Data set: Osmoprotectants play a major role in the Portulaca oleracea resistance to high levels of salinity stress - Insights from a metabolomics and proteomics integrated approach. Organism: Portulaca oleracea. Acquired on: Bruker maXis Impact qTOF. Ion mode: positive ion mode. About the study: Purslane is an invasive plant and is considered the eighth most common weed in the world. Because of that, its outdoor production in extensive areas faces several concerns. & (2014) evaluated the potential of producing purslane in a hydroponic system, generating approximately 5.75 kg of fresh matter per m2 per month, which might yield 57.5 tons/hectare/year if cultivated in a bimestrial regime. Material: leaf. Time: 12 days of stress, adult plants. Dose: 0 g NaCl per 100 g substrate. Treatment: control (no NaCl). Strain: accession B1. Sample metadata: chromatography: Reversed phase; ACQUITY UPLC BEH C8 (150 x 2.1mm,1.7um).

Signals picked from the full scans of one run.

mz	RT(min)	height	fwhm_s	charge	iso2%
344.229	16.14	1.1e3	14	-	-
299.259	16.14	9.1e2	22	-	-
780.560	16.16	1.2e3	45	2	-
797.582	16.17	1.3e3	50	3	-
885.676	16.17	1.2e3	9	1	-
700.845	16.17	1.2e3	36	-	-
816.595	16.17	8.1e2	11	-	-
821.744	16.18	9.9e2	20	-	-
522.599	16.18	8.8e2	50	-	-
664.462	16.18	8.6e2	5	-	-
719.858	16.18	8.4e2	14	-	-
810.082	16.19	1.1e3	34	-	-
681.496	16.19	1.0e3	11	-	-
902.653	16.20	9.8e2	8	-	-
409.384	16.20	9.6e2	21	-	-
388.256	16.21	9.9e2	3	-	-
580.605	16.21	8.1e2	3	-	-
310.202	16.22	1.1e3	25	-	-
739.204	16.22	8.8e2	8	-	-
758.554	16.22	8.4e2	8	-	-
339.344	16.22	1.2e3	3	-	-
693.497	16.23	8.5e2	4	-	-
751.538	16.24	9.0e2	29	-	-
778.234	16.24	8.6e2	20	-	-
722.515	16.25	8.3e2	4	-	-
926.166	16.25	8.1e2	35	-	-
682.654	16.26	1.5e3	9	-	-
816.591	16.26	8.4e2	4	3	-
371.102	16.26	8.1e2	11	-	-
829.671	16.27	9.6e2	29	-	-
673.635	16.27	8.2e2	7	-	-
897.709	16.27	1.0e3	8	-	-
955.694	16.27	8.2e2	2	-	-
672.631	16.29	1.5e3	11	-	-
563.577	16.29	1.3e3	22	-	-
300.895	16.29	9.2e2	12	-	-
708.668	16.30	7.7e2	8	-	-
417.266	16.31	8.3e2	9	-	-
836.275	16.31	8.2e2	6	3	-
681.164	16.32	1.0e3	12	-	-
549.412	16.32	9.0e2	7	-	-
875.305	16.32	8.8e2	20	-	-
308.194	16.33	9.4e2	6	-	-
838.601	16.34	1.1e3	42	-	-
955.186	16.34	9.4e2	43	-	-
661.816	16.34	8.8e2	6	-	-
867.622	16.35	1.1e3	20	-	-
839.711	16.35	7.9e2	13	-	-
835.760	16.36	1.7e3	13	-	-
855.685	16.36	1.4e3	22	-	-
505.856	16.36	9.4e2	6	-	-
855.626	16.36	8.8e2	14	-	-
458.262	16.36	8.5e2	8	-	-
355.011	16.36	8.0e2	6	-	-
925.665	16.36	1.3e3	35	-	-
720.191	16.36	1.0e3	3	3	-
910.790	16.36	9.6e2	8	-	-
531.854	16.36	8.9e2	4	-	-
818.674	16.36	8.4e2	4	-	-
984.208	16.37	9.0e2	6	-	-
739.877	16.38	1.0e3	6	-	-
797.744	16.39	1.5e3	37	-	-
430.245	16.40	1.2e3	131	-	-
856.688	16.40	9.3e2	15	-	-
424.898	16.41	7.8e2	4	-	-
1012.727	16.41	1.3e3	13	-	-
361.029	16.41	1.0e3	63	-	-
308.194	16.41	8.7e2	12	-	-
743.613	16.42	1.0e3	10	-	-
836.763	16.42	9.9e2	7	-	-
816.929	16.42	8.2e2	12	-	-
509.850	16.42	8.2e2	15	-	-
537.561	16.42	8.0e2	9	-	-
810.756	16.42	7.9e2	7	-	-
860.773	16.43	1.4e3	24	-	-
874.969	16.43	9.7e2	23	-	-
855.960	16.43	8.9e2	9	-	-
720.194	16.44	9.4e2	6	-	-
370.355	16.44	8.2e2	8	-	-
777.899	16.46	9.6e2	11	-	-
797.246	16.46	9.7e2	4	-	-
300.896	16.47	9.5e2	11	-	-
368.426	16.48	1.1e3	4	-	-
388.256	16.49	8.4e2	5	-	-
606.620	16.49	7.8e2	3	-	-
441.299	16.50	1.0e3	3	-	-
954.686	16.50	9.6e2	25	-	-
836.613	16.50	8.8e2	6	-	-
758.222	16.50	8.8e2	4	-	-
817.670	16.51	1.4e3	43	-	-
801.697	16.51	8.5e2	8	-	-
896.644	16.52	1.0e3	75	-	-
905.752	16.54	1.6e3	12	-	-
722.517	16.54	9.1e2	15	-	-
664.465	16.55	9.2e2	25	-	-
433.333	16.55	8.2e2	17	-	-
393.297	16.56	1.4e3	38	-	-
1042.252	16.56	8.4e2	15	-	-
836.611	16.57	1.0e3	3	-	-
304.897	16.57	9.6e2	13	-	-
509.850	16.59	9.6e2	8	-	-
580.603	16.59	8.2e2	8	-	-
925.805	16.60	1.0e3	8	-	-
489.808	16.61	1.6e3	8	-	-
360.324	16.61	8.4e2	3	-	-
924.805	16.62	1.7e3	8	-	-
827.712	16.62	1.3e3	23	-	-
606.618	16.63	9.2e2	5	-	-
722.517	16.63	8.8e2	3	-	-
926.819	16.64	1.6e3	11	1	-
654.334	16.64	1.1e3	11	-	-
344.228	16.64	8.7e2	4	-	-
436.279	16.65	1.5e3	39	-	-
873.775	16.65	8.7e2	3	-	-
290.185	16.65	8.5e2	2	-	-
984.207	16.65	8.0e2	5	-	-
881.704	16.66	7.8e2	16	-	-
844.689	16.66	1.1e3	34	-	-
758.223	16.66	9.8e2	6	-	-
797.248	16.66	8.8e2	16	-	-
861.777	16.68	1.3e3	19	-	-
433.332	16.68	8.8e2	18	-	-
783.643	16.69	1.0e3	13	1	-
767.669	16.69	8.5e2	3	-	-
360.323	16.69	8.3e2	7	-	-
623.033	16.70	1.1e3	64	-	-
868.123	16.70	8.2e2	8	-	-
855.625	16.71	9.5e2	15	-	-
326.889	16.71	7.8e2	7	-	-
432.457	16.71	9.2e2	9	-	-
782.759	16.72	9.8e2	6	-	-
780.559	16.72	9.4e2	8	2	-
681.162	16.72	9.3e2	4	-	-
629.565	16.72	9.2e2	8	-	-
803.694	16.72	8.8e2	11	-	-
330.337	16.73	1.3e3	11	-	-
897.146	16.73	1.2e3	57	-	-
739.208	16.74	9.6e2	6	-	-
758.554	16.75	8.4e2	20	-	-
1016.793	16.76	1.5e3	10	1	-
999.817	16.76	1.3e3	11	1	-
886.788	16.76	1.2e3	13	-	-
299.259	16.76	1.1e3	16	-	-
907.715	16.76	7.8e2	5	-	-
660.667	16.77	1.8e3	9	-	-
545.510	16.77	1.4e3	11	-	-
661.670	16.77	1.2e3	10	-	-
751.538	16.77	8.0e2	12	2	-
665.623	16.78	1.8e3	11	-	-
666.626	16.78	1.6e3	10	-	-
416.435	16.78	1.4e3	8	-	-
867.622	16.79	9.5e2	35	2	-
1013.231	16.79	8.1e2	4	-	-
758.886	16.80	1.0e3	12	-	-
723.017	16.80	8.4e2	3	-	-
816.929	16.80	8.4e2	12	-	-
955.188	16.81	9.9e2	15	-	-
526.432	16.81	8.8e2	4	-	-
887.791	16.81	9.7e2	14	-	-
836.276	16.82	9.2e2	12	-	-
739.539	16.83	9.0e2	11	-	-
809.580	16.84	1.3e3	25	-	-
797.584	16.84	1.1e3	12	-	-
851.783	16.84	9.8e2	11	-	-
782.728	16.84	8.6e2	5	-	-
438.379	16.84	8.1e2	8	-	-
874.970	16.85	9.3e2	16	-	-
720.192	16.86	1.2e3	21	-	-
897.649	16.86	8.5e2	5	-	-
491.839	16.86	1.1e3	47	-	-
299.162	16.86	8.8e2	9	-	-
778.235	16.88	9.8e2	25	-	-
719.856	16.91	9.4e2	4	-	-
899.787	16.91	8.5e2	4	-	-
930.764	16.91	1.4e3	10	-	-
820.742	16.91	9.4e2	9	-	-
300.897	16.91	8.2e2	5	-	-
700.511	16.92	8.9e2	5	-	-
378.902	16.92	8.6e2	4	-	-
810.083	16.93	8.3e2	6	-	-
441.301	16.93	7.9e2	3	-	-
831.686	16.94	1.0e3	44	-	-
816.930	16.95	1.2e3	34	-	-
781.063	16.95	8.7e2	10	-	-
764.723	16.96	8.3e2	10	-	-
367.114	16.97	1.2e3	64	-	-
926.166	16.97	8.5e2	19	-	-
1013.230	16.98	9.2e2	11	-	-
722.520	16.98	8.3e2	7	-	-
898.726	16.99	1.1e3	13	-	-
693.496	16.99	9.1e2	8	-	-
310.203	16.99	9.1e2	10	-	-
896.645	17.00	9.4e2	32	-	-
767.669	17.01	1.2e3	12	-	-
764.718	17.02	7.8e2	5	-	-
783.644	17.03	1.7e3	10	1	-
361.028	17.03	1.1e3	20	-	-
371.103	17.04	9.1e2	6	-	-
811.761	17.05	1.4e3	44	-	-
836.277	17.05	9.0e2	12	-	-
700.509	17.05	8.2e2	7	-	-
768.676	17.05	8.2e2	7	-	-
841.731	17.06	8.7e2	4	-	-
855.625	17.07	8.9e2	11	-	-
438.382	17.07	8.3e2	5	-	-
912.805	17.08	8.8e2	9	-	-
577.594	17.08	8.7e2	5	-	-
1071.270	17.09	8.4e2	14	-	-
858.708	17.09	7.9e2	11	-	-
984.209	17.11	9.0e2	14	-	-
700.846	17.11	8.9e2	3	-	-
925.668	17.11	8.0e2	11	-	-
654.334	17.12	9.2e2	15	-	-
468.391	17.12	9.0e2	10	-	-
300.896	17.12	8.6e2	10	-	-
954.690	17.12	8.0e2	5	2	-
719.858	17.13	9.2e2	13	-	-
838.602	17.14	1.0e3	72	-	-
837.777	17.15	1.6e3	36	-	-
983.708	17.15	1.1e3	6	-	-
313.275	17.15	8.1e2	3	-	-
758.887	17.16	1.0e3	25	-	-
841.728	17.16	8.0e2	11	-	-
441.300	17.16	7.9e2	11	-	-
739.540	17.17	9.0e2	20	-	-
857.703	17.18	1.3e3	35	-	-
308.195	17.18	9.9e2	7	-	-
950.835	17.18	8.0e2	6	-	-
306.895	17.19	1.2e3	150	-	-
808.743	17.19	9.8e2	21	-	-
368.426	17.19	8.6e2	3	-	-
809.581	17.20	9.0e2	14	-	-
898.724	17.22	1.1e3	11	-	-
839.104	17.22	1.0e3	30	-	-
845.700	17.22	1.0e3	2	-	-
780.559	17.22	8.6e2	12	-	-
536.439	17.22	8.5e2	10	-	-
777.900	17.23	8.7e2	10	3	-
700.845	17.23	8.7e2	5	-	-
843.687	17.23	7.8e2	9	-	-
907.767	17.26	1.7e3	11	-	-
299.259	17.26	8.9e2	11	-	-
378.902	17.26	8.0e2	4	-	-
513.846	17.26	1.6e3	3	-	-
379.015	17.27	1.6e3	4	-	-
453.786	17.27	1.2e3	3	-	-
461.363	17.27	1.2e3	12	-	-
681.495	17.27	1.2e3	67	-	-
523.866	17.28	1.1e3	38	-	-
898.789	17.28	8.7e2	4	-	-
751.538	17.28	7.8e2	13	-	-
820.743	17.31	7.9e2	11	-	-
424.364	17.31	7.9e2	5	-	-
662.151	17.31	7.8e2	3	-	-
955.188	17.31	8.6e2	15	-	-
759.223	17.32	1.1e3	16	-	-
482.407	17.32	8.6e2	44	-	-
339.346	17.34	1.6e3	32	-	-
700.845	17.34	9.0e2	5	-	-
778.235	17.34	8.2e2	7	-	-
297.244	17.36	1.5e3	14	-	-
862.789	17.36	1.5e3	25	-	-
701.702	17.38	1.7e3	12	-	-
461.364	17.38	1.0e3	13	-	-
304.897	17.38	9.8e2	14	-	-
458.262	17.38	9.3e2	4	-	-
913.663	17.38	7.8e2	4	-	-
706.656	17.39	1.0e3	10	-	-
720.193	17.40	1.0e3	11	-	-
926.169	17.40	9.0e2	20	-	-
470.334	17.41	1.1e3	15	-	-
484.497	17.41	1.1e3	4	-	-
433.332	17.41	9.0e2	4	-	-
810.082	17.41	8.4e2	4	-	-
758.552	17.41	8.4e2	5	-	-
344.231	17.41	7.8e2	3	-	-
700.512	17.41	1.2e3	8	-	-
441.300	17.41	1.1e3	13	-	-
722.517	17.41	9.8e2	4	2	-
705.653	17.42	1.4e3	10	-	-
863.792	17.42	1.3e3	28	-	-
500.521	17.42	8.9e2	6	-	-
483.494	17.43	1.7e3	12	-	-
888.805	17.43	1.2e3	14	-	-
797.583	17.43	1.0e3	45	-	-
855.623	17.43	1.0e3	5	-	-
321.316	17.43	8.7e2	4	-	-
355.013	17.43	8.2e2	6	-	-
929.839	17.45	1.1e3	8	-	-
883.718	17.45	9.2e2	23	-	-
884.724	17.45	9.0e2	3	-	-
872.773	17.45	8.1e2	12	-	-
938.820	17.46	1.1e3	6	-	-
933.787	17.46	8.9e2	2	-	-
368.427	17.46	7.9e2	19	-	-
898.788	17.46	9.4e2	7	-	-
908.868	17.46	7.9e2	10	-	-
393.298	17.48	1.3e3	66	-	-
750.735	17.48	1.0e3	7	-	-
816.594	17.48	7.7e2	3	-	-
867.623	17.50	9.9e2	8	-	-
836.277	17.50	9.4e2	5	-	-
531.855	17.50	8.6e2	4	-	-
710.685	17.51	9.6e2	5	-	-
315.158	17.51	9.2e2	10	-	-
681.164	17.51	8.2e2	5	-	-
482.408	17.51	7.8e2	7	-	-
830.732	17.53	9.0e2	14	-	-
898.788	17.53	8.0e2	4	-	-
835.943	17.56	8.7e2	3	-	-
704.635	17.56	7.8e2	9	-	-
820.745	17.56	7.7e2	8	-	-
867.623	17.57	1.1e3	31	-	-
361.029	17.57	1.0e3	26	-	-
752.042	17.57	9.0e2	15	-	-
1012.728	17.57	7.8e2	5	-	-
438.381	17.58	9.8e2	22	-	-
781.061	17.58	8.6e2	19	-	-
845.702	17.60	1.8e3	17	1	-
826.780	17.61	1.2e3	16	-	-
299.163	17.61	8.6e2	11	-	-
984.210	17.61	1.1e3	30	-	-
739.541	17.61	9.2e2	3	-	-
932.779	17.62	1.7e3	9	-	-
531.854	17.62	1.3e3	6	-	-
700.663	17.62	1.1e3	10	-	-
344.229	17.62	8.5e2	15	-	-
894.319	17.62	7.8e2	3	-	-
565.594	17.63	1.5e3	11	-	-
750.716	17.63	1.4e3	8	-	-
849.778	17.63	1.0e3	14	-	-
379.015	17.63	9.8e2	3	-	-
811.763	17.63	9.2e2	19	-	-
868.126	17.64	1.0e3	31	-	-
897.146	17.64	8.9e2	22	-	-
777.901	17.64	7.8e2	9	-	-
654.335	17.65	8.9e2	19	-	-
797.917	17.65	8.2e2	20	-	-
829.730	17.65	1.4e3	8	-	-
308.196	17.66	1.1e3	4	-	-
582.620	17.66	8.6e2	13	-	-
603.550	17.67	9.2e2	8	-	-
874.972	17.68	1.1e3	7	-	-
778.235	17.68	1.1e3	14	-	-
693.496	17.68	9.4e2	20	-	-
430.913	17.68	9.4e2	4	-	-
751.718	17.68	9.2e2	10	-	-
550.631	17.68	8.4e2	37	-	-
772.646	17.68	7.9e2	4	-	-
758.887	17.69	1.2e3	22	-	-
526.433	17.69	9.2e2	16	-	-
361.029	17.70	9.2e2	28	-	-
739.876	17.70	8.2e2	3	-	-
300.895	17.70	1.0e3	3	-	-
836.277	17.72	1.1e3	8	-	-
299.259	17.72	1.1e3	12	-	-
681.165	17.72	8.3e2	7	-	-
817.264	17.73	1.0e3	16	-	-
722.519	17.73	1.0e3	11	-	-
839.103	17.73	1.0e3	39	-	-
955.188	17.74	1.2e3	33	-	-
888.805	17.74	1.1e3	16	-	-
664.465	17.74	8.1e2	4	-	-
1044.826	17.75	1.4e3	10	-	-
377.327	17.75	8.8e2	5	-	-
879.816	17.76	1.0e3	18	-	-
809.582	17.76	9.4e2	49	-	-
1027.849	17.76	9.3e2	15	1	-
417.266	17.76	7.8e2	7	-	-
815.749	17.77	1.4e3	9	-	-
1042.253	17.77	8.4e2	7	-	-
855.958	17.77	7.9e2	5	-	-
759.223	17.78	1.3e3	31	-	-
637.307	17.78	7.8e2	2	-	-
452.397	17.79	8.4e2	10	-	-
719.859	17.79	8.1e2	7	-	-
832.729	17.80	1.0e3	12	-	-
482.407	17.80	9.5e2	20	-	-
983.707	17.80	8.8e2	38	-	-
751.539	17.80	9.2e2	32	-	-
361.029	17.80	9.2e2	28	-	-
913.666	17.80	8.9e2	10	-	-
591.609	17.81	1.0e3	13	-	-
308.196	17.81	9.0e2	6	-	-
739.877	17.81	8.8e2	8	-	-
523.866	17.81	8.5e2	15	-	-
458.263	17.81	8.3e2	13	-	-
345.133	17.82	1.7e3	22	-	-
780.560	17.82	8.8e2	27	-	-
290.184	17.82	8.3e2	5	-	-
808.739	17.82	8.3e2	4	-	-
409.384	17.83	1.7e3	23	-	-
695.577	17.83	1.3e3	13	-	-
811.676	17.83	1.2e3	13	1	-
681.496	17.84	1.0e3	23	-	-
790.748	17.84	9.2e2	11	-	-
797.248	17.84	8.8e2	13	-	-
897.146	17.84	8.6e2	7	-	-
509.851	17.85	1.0e3	19	-	-
637.308	17.85	8.3e2	3	-	-
